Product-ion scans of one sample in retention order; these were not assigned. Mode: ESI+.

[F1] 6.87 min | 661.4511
661.4510|1000
214.9467|14
495.2665|10
228.9620|9
172.9571|9
157.0979|7
245.0971|7
632.4296|7
659.4232|6
552.3278|6
640.4332|6
519.2563|6
496.2674|6
607.3873|6
640.9293|6
186.9739|6
523.4670|5
591.4874|5
230.9199|5
659.3707|5

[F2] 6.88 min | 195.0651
138.0369|1000
110.0384|359
195.0659|263
83.0230|133
123.0121|115
154.0449|61
98.0241|59
109.0061|46

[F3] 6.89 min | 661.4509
661.4510|1000
214.9454|15
640.4303|11
157.0959|11
607.3952|9
228.9606|9
519.2538|7
640.9286|7
551.3219|6
115.0436|6
186.9731|5
172.9599|5
520.2642|5

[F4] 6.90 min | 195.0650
138.0374|1000
195.0646|248
110.0381|211
123.0127|128
83.0229|127
109.0054|51
139.0381|34
98.0258|31

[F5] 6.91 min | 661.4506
661.4501|1000
551.3236|11
214.9482|10
228.9650|6
640.4194|6
495.2659|6
157.0972|5

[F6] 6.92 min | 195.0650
138.0371|1000
195.0652|385
110.0387|206
123.0117|125
83.0211|74
98.0249|49
139.0380|42
109.0099|29

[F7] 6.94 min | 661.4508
661.4510|1000
495.2672|12
157.0966|11
640.4238|9
523.4692|9
591.4915|9
551.3229|9
228.9654|8
658.7693|7
607.3904|7
245.0924|6
268.9886|6
640.9285|6
214.9488|5

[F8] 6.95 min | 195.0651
138.0368|1000
195.0654|382
110.0386|265
123.0113|131
109.0073|58
83.0219|48
82.0138|35
154.0466|32

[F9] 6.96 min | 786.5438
786.5413|1000
338.9516|17
228.9681|15
186.9720|12
782.7994|11
783.0240|11
768.0224|10
240.9533|10
771.5330|10
750.5151|10
724.4849|9
749.4976|9
785.0395|9
768.5291|8
746.5014|8
214.9562|8
732.1669|8
244.1472|7
443.3024|7
756.5168|7

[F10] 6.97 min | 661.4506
661.4487|1000
214.9454|25
591.4855|25
228.9600|25
495.2602|19
551.3287|18
511.4105|17
519.2532|16
157.0927|16
268.9814|14
240.9487|14
608.3914|12
659.4350|12
254.9611|12
659.5209|11
659.4858|11
592.4993|11
158.9352|10
186.9733|10
523.4711|10
176.0444|10
658.5734|9

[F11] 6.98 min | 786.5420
786.5440|1000
254.9643|28
783.5535|21
186.1043|19
772.5262|18
772.0361|15
783.0621|13
505.3347|13
749.5085|13
746.2687|11
768.7822|11
467.3043|11
761.1756|11
772.2809|10

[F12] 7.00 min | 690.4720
690.4726|1000
687.4425|110
688.4573|28
214.9471|18
172.9541|15
157.0974|13
686.4413|12
688.5079|11
186.9685|11
228.9641|10
688.7889|9
240.9523|9
104.9586|9
519.2592|8
661.4581|8
254.9652|8
629.5051|7
551.4972|7
669.9419|7
687.5828|6
90.9398|6
688.1162|6

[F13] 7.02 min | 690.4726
690.4719|1000
687.4446|77
688.4488|15
669.4455|12
157.0942|12
686.4393|11
214.9481|10
254.9645|9
661.4556|7
669.9586|6
172.9543|5
228.9653|5

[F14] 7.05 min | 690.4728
690.4717|1000
687.4421|68
686.4376|12
688.4486|12
157.0963|9
228.9638|9
519.2507|7
240.9495|6
214.9457|5

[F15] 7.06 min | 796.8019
796.8008|1000
794.0398|122
793.7965|72
438.2781|63
794.5400|58
583.3937|42
793.5366|41
699.9795|35
794.2927|33
763.5259|32
757.5161|32
690.9637|31
794.8546|30
764.0319|29
724.4908|27
782.7841|26
254.9655|26
612.4200|24
724.2484|24
794.9570|23
554.3676|22
782.0469|22

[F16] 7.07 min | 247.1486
124.0558|1000
148.0595|195
125.0584|118
107.0263|115
165.0873|106
149.0630|75
83.0240|59
80.9107|39

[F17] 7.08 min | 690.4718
690.4722|1000
687.4461|77
688.4473|19
686.4373|14
228.9646|10
157.0957|9
254.9638|7
176.0426|6
186.9727|6
200.9300|6
214.9473|6
669.4501|6
104.9570|5

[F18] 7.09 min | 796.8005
796.7991|1000
794.0413|92
793.7902|54
794.2844|51
793.5490|50
794.5474|41
782.5256|38
554.8680|32
454.9582|31
435.2776|30
794.7308|30
724.5031|27
409.2614|27
554.3627|26
738.4991|26
496.3199|26
782.7846|25
493.3207|24
699.4808|24
612.4034|24
389.2446|22
583.9015|22

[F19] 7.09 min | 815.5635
815.5630|1000
796.7991|171
797.0482|169
811.8118|158
796.5473|132
797.3032|119
797.5511|73
812.0614|72
812.3138|65
811.5640|64
812.5593|30
811.3137|26
797.8007|20
254.9662|19
786.5461|17
519.2635|17
798.0612|16
685.4413|16
774.5083|12
782.7909|12
240.9502|11
812.2489|11

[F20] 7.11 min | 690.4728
690.4709|1000
687.4451|143
688.4500|36
228.9635|28
686.4376|26
214.9477|23
240.9497|15
254.9653|12
668.1109|11
687.5473|11
669.4476|11
175.0088|10
157.0929|9
688.3784|9
519.2505|8
364.9469|7
230.9158|7
268.9753|7
186.9704|7
104.9587|6

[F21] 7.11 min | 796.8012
796.8016|1000
793.7922|116
794.0471|66
794.5452|66
793.5403|54
794.2955|51
473.9767|34
435.2810|32
728.4977|28
719.4938|26
794.9340|24
525.3403|22
794.1302|21
254.9649|21
532.3541|21
738.7601|21
493.6586|20
719.9940|20
757.5233|20
783.0338|20
753.2607|20
709.7368|19

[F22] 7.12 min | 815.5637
815.5625|1000
797.0515|270
796.8016|269
811.8140|194
797.3005|181
796.5493|138
812.0635|96
797.5504|84
811.5612|78
812.3129|59
811.3074|51
797.8043|46
813.5464|21
812.5714|20
813.5008|19
240.9476|17
214.9493|16
724.2486|16
801.0557|16
685.4359|15
254.9661|14
738.5095|14

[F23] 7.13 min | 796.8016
796.8015|1000
794.0449|95
793.7906|94
793.5397|77
794.2841|48
794.5337|41
793.0457|35
473.9736|29
719.4940|29
720.0090|29
409.2581|25
782.5281|25
764.0240|23
474.3083|21
738.7570|20
739.0045|20
215.1224|20
757.5195|20
228.9636|20
782.7875|20
554.3791|19
583.3948|18

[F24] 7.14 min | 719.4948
719.4943|1000
717.1461|46
690.4694|27
716.8092|21
717.4846|21
162.0486|18
194.9807|17
240.9453|14
254.9643|12
157.0960|12
214.9470|10
716.4930|8
172.9557|8
583.8940|8
523.4639|8
493.6577|8
176.0409|8
371.2475|8
185.8656|8
268.9807|8
364.9516|7
587.5513|7

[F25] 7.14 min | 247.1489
124.0563|1000
148.0588|296
125.0594|107
107.0275|97
165.0880|94
83.0214|74
80.9100|51
149.0588|42

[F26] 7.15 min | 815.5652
815.5623|1000
797.0532|484
796.7995|438
811.8145|337
797.2998|311
797.5537|231
796.5529|206
812.0621|195
811.5610|150
812.3146|88
797.8067|64
811.3203|58
798.0426|43
812.5604|39
757.5247|25
812.1663|24
812.8131|23
228.9609|23
685.4351|23
800.5406|23
813.9487|20
812.7370|19

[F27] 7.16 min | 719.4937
719.4933|1000
717.4766|17
717.1445|15
716.8151|14
717.8030|14
194.9785|11
228.9626|10
709.4836|9
409.2580|8
519.2565|8
157.0969|8
587.5567|7
254.9650|7
690.4721|7
716.5367|6
583.3916|6
162.0530|6
214.9458|5

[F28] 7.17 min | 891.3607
891.3594|1000
415.1353|68
499.2000|20
416.1347|19
889.1089|17
888.6156|16
796.7978|15
889.6216|14
888.8555|12
214.9457|12
873.5961|11
833.5695|10
797.2988|10
816.0520|9
384.2195|9
797.5582|9
887.6150|9
888.1254|8
874.5751|8
383.2249|8
799.0397|8
263.1235|8

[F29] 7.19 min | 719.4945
719.4940|1000
717.4675|13
157.0944|11
194.9794|9
716.8077|9
228.9643|8
717.1458|8
254.9606|8
698.4623|8
685.4378|7
240.9464|7
172.9559|7
438.2784|6
206.1190|6
587.5417|6
717.5222|6
519.2614|6
214.9486|6
717.1995|5
716.5048|5

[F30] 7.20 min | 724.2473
685.4375|1000
720.4969|434
686.4379|421
724.2454|410
720.9955|298
721.4960|166
709.9838|125
710.2405|122
709.7391|118
687.4456|85
709.4836|72
587.5421|52
722.4810|52
719.9882|50
722.0015|40
214.9467|31
702.4714|29
710.4854|28
720.7456|28
721.2453|27
409.2610|25
519.2592|24

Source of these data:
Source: Paenibacillus
Instrument: impact HD
Preparation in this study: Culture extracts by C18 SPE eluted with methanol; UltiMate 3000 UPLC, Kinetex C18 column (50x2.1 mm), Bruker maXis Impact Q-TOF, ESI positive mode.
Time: 48 h
Medium: BHI
Material: bacterial culture extract
Study: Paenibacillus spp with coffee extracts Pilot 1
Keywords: Paenibacillus, Coffee
Accession: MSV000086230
